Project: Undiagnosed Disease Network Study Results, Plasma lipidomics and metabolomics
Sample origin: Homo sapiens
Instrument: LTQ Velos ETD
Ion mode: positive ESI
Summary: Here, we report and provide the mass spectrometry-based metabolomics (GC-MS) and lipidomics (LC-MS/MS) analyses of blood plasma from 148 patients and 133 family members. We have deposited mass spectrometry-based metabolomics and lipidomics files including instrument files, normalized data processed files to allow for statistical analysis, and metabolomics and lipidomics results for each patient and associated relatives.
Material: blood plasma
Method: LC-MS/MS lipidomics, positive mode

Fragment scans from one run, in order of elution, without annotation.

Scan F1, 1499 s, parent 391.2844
M/Z, abundance %
113.0291, 39
114.0941, 14
148.9653, 100
149.9942, 47
167.0464, 20
168.0895, 10
261.2141, 8
262.1600, 23
279.1001, 52
280.1447, 88
332.2405, 9
357.2256, 11
374.2717, 31
375.2509, 36

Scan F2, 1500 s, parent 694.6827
M/Z, abundance %
309.3026, 41
311.3136, 52
385.4215, 7
506.4512, 4
565.5394, 4
609.2868, 6
634.5302, 9
635.4459, 9
636.6099, 19
658.6642, 9
659.6683, 7
676.6946, 100
677.5245, 29
685.7692, 13

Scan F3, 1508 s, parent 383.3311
M/Z, abundance %
123.0815, 7
137.0206, 7
157.0585, 10
163.2129, 9
239.2705, 8
253.1282, 16
295.1622, 13
309.1426, 7
323.2310, 25
325.2200, 9
327.1146, 31
337.3300, 6
365.2896, 100
366.2417, 6

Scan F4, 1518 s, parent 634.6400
M/Z, abundance %
252.2693, 10
253.2727, 13
264.2692, 76
265.2724, 100
266.2749, 28
282.2798, 20
283.2831, 23
284.2854, 7
368.3894, 6
616.6369, 12
634.6433, 5

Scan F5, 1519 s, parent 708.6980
M/Z, abundance %
311.3250, 6
582.6308, 4
632.7238, 52
647.7842, 5
648.5953, 10
650.6772, 100
651.9360, 7
663.4279, 70
664.4092, 7
672.2224, 7
673.2883, 15
690.1472, 29
690.8189, 82
691.5718, 42

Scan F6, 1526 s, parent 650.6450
M/Z, abundance %
300.3650, 5
590.4647, 4
632.7200, 99
633.5237, 9
650.6522, 100

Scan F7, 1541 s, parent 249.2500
M/Z, abundance %
118.1460, 28
132.1420, 100
231.1470, 13

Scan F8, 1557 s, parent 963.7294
M/Z, abundance %
291.2302, 22
347.2667, 15
655.5649, 100
945.8357, 25
946.9224, 4

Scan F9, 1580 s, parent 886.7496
M/Z, abundance %
575.5961, 100
613.5291, 4
851.7717, 4
869.1508, 12
869.8563, 63

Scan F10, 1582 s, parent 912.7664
M/Z, abundance %
601.5367, 100
613.4831, 4
877.7858, 4
895.7297, 79

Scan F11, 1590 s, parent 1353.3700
M/Z, abundance %
281.0298, 43
340.9350, 34
342.0315, 21
342.9727, 20
355.0660, 91
356.0438, 67
357.1151, 51
429.1390, 100
430.0720, 61
431.0915, 63
432.1503, 21
503.0521, 40
504.1091, 26
505.0495, 32

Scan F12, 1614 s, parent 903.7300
M/Z, abundance %
95.0855, 3
263.2378, 3
303.2303, 2
598.4938, 4
599.5049, 14
600.5092, 32
601.5132, 12
602.5226, 5
620.4754, 5
621.4868, 20
622.4909, 45
623.4945, 18
624.5046, 6
903.7347, 100
